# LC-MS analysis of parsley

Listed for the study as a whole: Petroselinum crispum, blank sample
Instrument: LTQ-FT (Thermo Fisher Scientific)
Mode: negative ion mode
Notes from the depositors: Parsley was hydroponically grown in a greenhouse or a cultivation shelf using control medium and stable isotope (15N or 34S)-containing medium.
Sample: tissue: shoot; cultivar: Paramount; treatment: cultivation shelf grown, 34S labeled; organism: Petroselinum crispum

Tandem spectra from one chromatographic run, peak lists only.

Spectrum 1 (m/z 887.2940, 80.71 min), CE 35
251.235 / 70
279.231 / 71
294.046 / 57
307.046 / 52
322.380 / 31
341.268 / 276
353.312 / 853
371.126 / 508
450.272 / 94
451.171 / 40
456.244 / 121
466.551 / 69
469.173 / 227
471.441 / 181
481.115 / 47
499.413 / 508
514.975 / 93
537.578 / 21
579.408 / 54
607.267 / 28
663.179 / 229
675.266 / 439
693.090 / 1000
707.222 / 51
737.608 / 31
748.919 / 24
755.609 / 32
764.694 / 57
814.918 / 43
826.818 / 54
842.906 / 56
844.611 / 33
857.126 / 105
859.946 / 113
865.288 / 83
868.924 / 115

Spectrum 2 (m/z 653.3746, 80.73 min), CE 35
235.145 / 61
253.145 / 26
287.216 / 44
305.219 / 58
322.940 / 29
397.164 / 1000
415.230 / 480
607.136 / 21

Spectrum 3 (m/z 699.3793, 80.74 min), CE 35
307.132 / 25
391.085 / 26
397.315 / 29
399.104 / 45
469.896 / 26
625.191 / 38
633.264 / 59
641.548 / 21
653.402 / 122
655.117 / 1000
681.333 / 62

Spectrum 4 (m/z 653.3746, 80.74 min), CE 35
217.095 / 33
221.133 / 32
235.105 / 35
253.101 / 94
287.305 / 38
302.192 / 31
305.178 / 98
305.984 / 66
312.146 / 20
338.140 / 27
359.059 / 37
397.189 / 983
398.226 / 1000
415.261 / 275
416.296 / 174
438.159 / 67
446.200 / 24
508.484 / 48
564.240 / 28
574.530 / 29
592.948 / 23
596.488 / 22
608.357 / 235
610.102 / 26
618.586 / 68
622.103 / 25
636.304 / 80
637.170 / 24

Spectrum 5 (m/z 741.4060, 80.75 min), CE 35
239.193 / 137
255.133 / 118
273.226 / 130
353.383 / 230
393.394 / 452
402.840 / 246
433.662 / 300
460.370 / 88
479.415 / 432
485.568 / 167
504.817 / 329
505.494 / 828
509.406 / 162
511.142 / 60
531.650 / 294
547.334 / 187
566.405 / 162
575.575 / 111
605.540 / 138
653.384 / 316
654.980 / 196
657.488 / 488
683.511 / 275
695.524 / 1000
697.261 / 538
698.294 / 75
705.015 / 335
706.457 / 801
713.505 / 184
737.886 / 371

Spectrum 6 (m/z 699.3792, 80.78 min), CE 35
397.393 / 30
398.292 / 43
628.381 / 23
637.092 / 20
639.458 / 34
654.129 / 178
655.338 / 1000
665.954 / 47
683.572 / 89
685.841 / 22

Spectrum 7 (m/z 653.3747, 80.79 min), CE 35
234.977 / 112
236.277 / 30
246.090 / 34
256.238 / 23
287.794 / 97
306.244 / 33
397.215 / 1000
398.277 / 986
415.349 / 363
416.336 / 277
435.653 / 28
524.223 / 40
534.530 / 24
563.421 / 26
596.119 / 86
608.112 / 67
608.858 / 25
636.430 / 31
639.859 / 26

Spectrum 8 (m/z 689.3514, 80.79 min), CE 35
199.146 / 24
235.095 / 37
282.700 / 30
305.120 / 114
367.130 / 22
397.236 / 1000
415.267 / 354
417.316 / 23
534.672 / 23
605.328 / 37
616.730 / 21
642.225 / 76
643.424 / 51
645.621 / 24
653.293 / 405
656.623 / 88
670.582 / 27
671.320 / 64
680.461 / 54

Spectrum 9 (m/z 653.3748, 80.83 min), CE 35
235.088 / 47
236.188 / 29
253.153 / 79
287.146 / 47
288.011 / 45
305.172 / 151
306.205 / 88
361.446 / 20
397.315 / 1000
398.261 / 689
415.241 / 369
416.354 / 190
565.843 / 22
569.796 / 40
593.645 / 22
608.470 / 61
610.407 / 26
618.623 / 48
622.330 / 30
635.526 / 20

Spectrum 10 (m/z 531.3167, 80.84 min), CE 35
161.084 / 71
207.210 / 789
234.876 / 77
242.975 / 28
249.173 / 109
257.855 / 136
259.204 / 112
269.316 / 89
277.089 / 166
313.065 / 34
315.286 / 56
333.197 / 95
341.320 / 32
349.037 / 74
351.306 / 126
373.271 / 122
397.939 / 149
413.446 / 88
423.379 / 66
434.172 / 128
439.413 / 219
447.016 / 94
447.673 / 89
451.383 / 304
463.544 / 108
467.448 / 215
471.182 / 108
485.140 / 1000
487.047 / 81
487.700 / 32
489.386 / 110
495.249 / 511
496.401 / 297
498.373 / 77
513.476 / 377
514.544 / 266

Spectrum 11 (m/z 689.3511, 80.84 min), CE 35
199.007 / 29
303.232 / 25
305.234 / 72
305.862 / 40
325.244 / 25
397.310 / 1000
415.227 / 401
419.354 / 36
431.340 / 33
563.813 / 141
605.954 / 96
615.406 / 64
629.481 / 22
642.713 / 95
643.531 / 45
645.375 / 111
653.285 / 725
661.133 / 37
670.929 / 115
671.685 / 89

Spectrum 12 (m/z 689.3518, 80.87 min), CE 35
251.249 / 35
281.238 / 42
305.194 / 59
397.265 / 1000
415.231 / 319
452.390 / 58
459.417 / 68
587.314 / 30
591.505 / 46
605.081 / 82
643.527 / 59
645.431 / 49
653.290 / 571
653.987 / 24
656.341 / 31
661.471 / 45
663.644 / 39
671.181 / 70

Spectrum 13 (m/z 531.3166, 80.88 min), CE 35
160.971 / 40
207.161 / 476
243.109 / 82
249.226 / 71
254.991 / 39
258.221 / 32
295.021 / 70
295.738 / 137
304.816 / 27
313.207 / 35
340.992 / 62
394.812 / 59
409.416 / 220
429.211 / 45
435.122 / 70
439.338 / 262
441.524 / 89
447.016 / 102
451.023 / 59
457.782 / 142
469.492 / 127
470.171 / 78
471.086 / 40
485.038 / 1000
486.044 / 198
487.450 / 381
494.283 / 70
495.296 / 110
496.355 / 323
499.495 / 106
503.979 / 67
513.594 / 317
514.197 / 30
515.177 / 58

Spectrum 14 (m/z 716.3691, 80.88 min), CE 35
269.124 / 158
279.304 / 743
280.296 / 48
300.359 / 143
308.246 / 79
335.213 / 73
336.902 / 52
374.121 / 113
415.187 / 281
434.145 / 426
453.400 / 207
471.228 / 168
479.467 / 198
489.164 / 194
523.360 / 205
552.550 / 374
564.253 / 500
584.562 / 63
593.745 / 585
604.854 / 83
605.560 / 280
607.413 / 152
631.572 / 335
632.682 / 234
636.628 / 182
643.726 / 63
670.391 / 73
672.407 / 431
695.568 / 156
696.915 / 68
697.987 / 556
698.682 / 288
699.849 / 52
714.730 / 1000

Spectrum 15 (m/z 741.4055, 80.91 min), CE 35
214.182 / 314
226.999 / 85
247.171 / 73
311.183 / 114
397.153 / 270
415.319 / 41
431.399 / 43
435.942 / 39
461.505 / 47
477.510 / 241
488.588 / 76
501.238 / 341
505.268 / 775
535.330 / 50
547.258 / 344
565.310 / 88
605.250 / 219
606.870 / 47
637.715 / 113
653.341 / 68
695.174 / 1000
705.752 / 397
710.014 / 426
723.658 / 823
728.315 / 91

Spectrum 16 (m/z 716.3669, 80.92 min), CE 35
241.127 / 153
255.152 / 465
271.305 / 508
381.761 / 350
388.704 / 677
402.180 / 147
408.356 / 469
438.346 / 222
462.560 / 359
463.241 / 428
479.402 / 113
494.042 / 105
545.284 / 223
551.751 / 330
567.473 / 409
569.750 / 805
574.540 / 441
580.735 / 386
595.986 / 352
597.247 / 108
599.002 / 246
615.561 / 119
626.245 / 126
629.325 / 167
632.683 / 102
639.418 / 204
652.819 / 210
655.160 / 181
657.529 / 256
670.230 / 420
672.328 / 714
673.067 / 233
674.947 / 218
687.711 / 1000
697.566 / 785
698.722 / 103

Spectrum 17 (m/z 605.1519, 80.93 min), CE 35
269.177 / 1000
311.300 / 30
443.287 / 27
473.328 / 305
514.392 / 27
545.216 / 333
563.255 / 534

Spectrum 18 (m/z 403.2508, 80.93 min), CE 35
162.115 / 20
233.083 / 30
247.054 / 35
288.944 / 25
311.186 / 78
323.251 / 25
325.034 / 22
339.332 / 987
341.311 / 34
347.208 / 20
351.394 / 31
357.176 / 1000
359.174 / 96
362.268 / 44
367.366 / 140
374.921 / 51
385.291 / 285
387.451 / 65
388.279 / 56
389.153 / 42

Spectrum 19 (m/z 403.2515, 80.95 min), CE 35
247.091 / 28
299.115 / 51
316.715 / 25
327.181 / 32
339.377 / 1000
356.662 / 255
357.312 / 628
359.326 / 79
367.347 / 31
371.073 / 33
375.366 / 77
382.982 / 46
384.191 / 43
385.277 / 326
387.763 / 124
388.410 / 32
389.351 / 76

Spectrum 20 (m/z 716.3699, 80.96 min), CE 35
205.223 / 135
250.268 / 81
279.291 / 611
280.162 / 176
345.213 / 94
391.189 / 91
405.315 / 182
407.399 / 200
436.684 / 246
445.279 / 197
447.121 / 56
453.487 / 154
467.240 / 211
481.346 / 149
491.956 / 185
502.613 / 58
516.944 / 49
569.577 / 102
570.536 / 188
636.340 / 346
650.928 / 81
653.399 / 138
656.924 / 117
680.309 / 49
697.281 / 254
698.198 / 1000
698.845 / 56
701.350 / 74
701.981 / 132
713.714 / 130

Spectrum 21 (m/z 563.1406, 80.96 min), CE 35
269.145 / 1000
311.069 / 33
391.296 / 30
431.198 / 237
443.065 / 27
516.959 / 22
521.561 / 21

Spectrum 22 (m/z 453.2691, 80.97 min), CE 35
407.332 / 1000
435.184 / 57

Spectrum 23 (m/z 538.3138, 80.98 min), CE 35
255.144 / 23
362.841 / 22
389.354 / 72
416.475 / 26
459.541 / 22
476.583 / 27
478.457 / 1000
492.301 / 48
515.704 / 26
519.903 / 20

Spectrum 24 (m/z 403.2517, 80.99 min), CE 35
150.988 / 26
159.080 / 38
199.209 / 32
253.064 / 44
339.264 / 697
341.253 / 29
343.142 / 53
357.203 / 1000
359.098 / 138
367.410 / 32
370.736 / 61
375.064 / 35
383.400 / 26
385.299 / 263
388.235 / 76

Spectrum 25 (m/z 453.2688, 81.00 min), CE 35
391.313 / 31
407.347 / 1000
435.183 / 32

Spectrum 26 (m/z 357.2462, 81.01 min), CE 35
185.050 / 22
199.097 / 23
201.104 / 23
215.075 / 35
229.236 / 24
243.291 / 29
255.245 / 24
257.197 / 42
269.274 / 39
271.299 / 88
283.335 / 23
293.127 / 26
295.225 / 21
299.225 / 57
311.127 / 30
313.322 / 72
315.261 / 26
323.339 / 205
339.265 / 1000
341.253 / 115

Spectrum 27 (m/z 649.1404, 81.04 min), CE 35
295.205 / 22
311.299 / 33
447.490 / 32
471.494 / 25
500.472 / 23
515.144 / 33
575.062 / 35
605.241 / 1000
609.276 / 23
611.794 / 31
620.764 / 23
630.904 / 51
631.535 / 28
634.217 / 44

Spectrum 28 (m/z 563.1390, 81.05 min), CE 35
269.133 / 1000
293.244 / 27
311.066 / 26
391.405 / 25
431.223 / 215
443.213 / 32

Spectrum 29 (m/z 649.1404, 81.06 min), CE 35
286.077 / 47
303.251 / 79
312.205 / 70
351.433 / 42
352.182 / 42
355.368 / 135
391.257 / 70
394.138 / 31
395.755 / 40
430.472 / 107
454.105 / 75
469.381 / 21
474.546 / 31
476.506 / 26
491.563 / 61
493.338 / 67
564.333 / 49
565.568 / 30
568.474 / 25
571.016 / 68
573.356 / 85
593.571 / 83
603.578 / 396
605.193 / 21
606.383 / 1000
610.653 / 20
614.604 / 56
618.237 / 52
618.906 / 34
631.371 / 105
632.658 / 61

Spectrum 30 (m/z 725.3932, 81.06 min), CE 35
238.947 / 26
240.975 / 130
282.154 / 132
341.349 / 34
387.278 / 58
391.468 / 99
409.415 / 93
441.425 / 27
446.121 / 29
469.293 / 151
519.499 / 60
523.147 / 48
536.922 / 29
538.335 / 70
553.436 / 484
555.401 / 30
565.724 / 199
571.355 / 178
572.893 / 29
575.907 / 115
603.231 / 39
627.591 / 40
637.344 / 28
642.197 / 49
643.534 / 60
650.634 / 64
663.296 / 36
664.690 / 84
679.367 / 1000
681.281 / 105
697.509 / 100
706.717 / 41
707.518 / 86
708.137 / 25
716.231 / 72

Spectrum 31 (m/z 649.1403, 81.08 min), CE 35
205.132 / 21
286.267 / 34
319.088 / 33
368.407 / 48
419.256 / 29
430.843 / 26
467.237 / 27
539.044 / 58
553.138 / 28
565.254 / 50
602.641 / 79
603.368 / 187
605.238 / 1000
605.891 / 55
615.192 / 77
620.973 / 22
630.235 / 35
631.019 / 89
634.661 / 20

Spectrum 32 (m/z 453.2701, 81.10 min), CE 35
407.355 / 1000
435.257 / 59

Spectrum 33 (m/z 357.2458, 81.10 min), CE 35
215.133 / 27
229.180 / 59
243.231 / 33
255.156 / 33
269.251 / 32
273.329 / 26
285.276 / 62
292.995 / 22
299.333 / 49
311.156 / 35
323.243 / 149
339.296 / 1000
341.276 / 112

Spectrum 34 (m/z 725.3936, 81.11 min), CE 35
223.007 / 139
236.033 / 32
240.929 / 65
255.230 / 375
296.941 / 91
306.834 / 53
383.284 / 36
391.378 / 269
397.216 / 243
409.452 / 111
415.438 / 31
420.507 / 49
433.030 / 118
458.513 / 37
469.312 / 115
492.399 / 60
501.359 / 134
517.502 / 37
519.179 / 33
527.210 / 52
531.473 / 228
553.453 / 702
557.198 / 45
571.559 / 40
611.484 / 68
620.109 / 119
623.069 / 110
625.966 / 52
641.469 / 44
649.130 / 83
651.719 / 66
679.121 / 1000
680.854 / 122
681.781 / 107
706.308 / 75
707.555 / 313

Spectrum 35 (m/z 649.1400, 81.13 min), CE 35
314.231 / 44
338.283 / 31
391.106 / 29
586.817 / 27
602.962 / 27
605.197 / 1000
606.120 / 30
631.635 / 42

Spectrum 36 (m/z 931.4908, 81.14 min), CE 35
398.141 / 345
548.192 / 114
609.307 / 52
692.387 / 302
720.027 / 444
746.145 / 168
783.957 / 150
786.361 / 589
847.606 / 1000
867.445 / 351
879.569 / 351
888.740 / 415
903.043 / 180
914.079 / 281

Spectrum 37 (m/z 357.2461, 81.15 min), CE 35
185.151 / 29
201.162 / 27
213.145 / 30
215.073 / 25
227.235 / 23
229.227 / 34
243.176 / 56
255.321 / 26
271.333 / 42
285.226 / 47
287.312 / 25
295.209 / 27
297.307 / 132
299.289 / 73
311.118 / 57
313.323 / 24
315.284 / 25
323.359 / 138
339.252 / 1000
341.318 / 102

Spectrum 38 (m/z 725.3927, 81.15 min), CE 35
223.056 / 167
234.822 / 65
241.130 / 148
255.211 / 384
295.304 / 40
368.351 / 65
383.424 / 62
391.232 / 165
418.386 / 57
459.230 / 57
460.552 / 55
469.185 / 160
480.844 / 65
517.475 / 89
531.339 / 234
549.367 / 167
552.362 / 37
553.422 / 662
561.429 / 65
573.383 / 63
633.700 / 99
658.068 / 42
660.304 / 36
665.755 / 46
670.109 / 71
674.007 / 95
679.352 / 1000
680.075 / 28
681.014 / 232
682.454 / 72
685.246 / 93
689.186 / 57
692.471 / 37
707.575 / 83
708.427 / 155
719.463 / 65

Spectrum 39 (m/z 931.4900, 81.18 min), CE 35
520.343 / 495
630.623 / 213
720.674 / 578
787.819 / 229
800.585 / 131
845.728 / 433
890.732 / 597
900.321 / 986
910.916 / 301
915.740 / 1000
929.372 / 712

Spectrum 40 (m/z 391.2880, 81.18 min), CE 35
299.235 / 28
307.278 / 30
337.214 / 28
345.212 / 1000
373.276 / 214
375.097 / 51
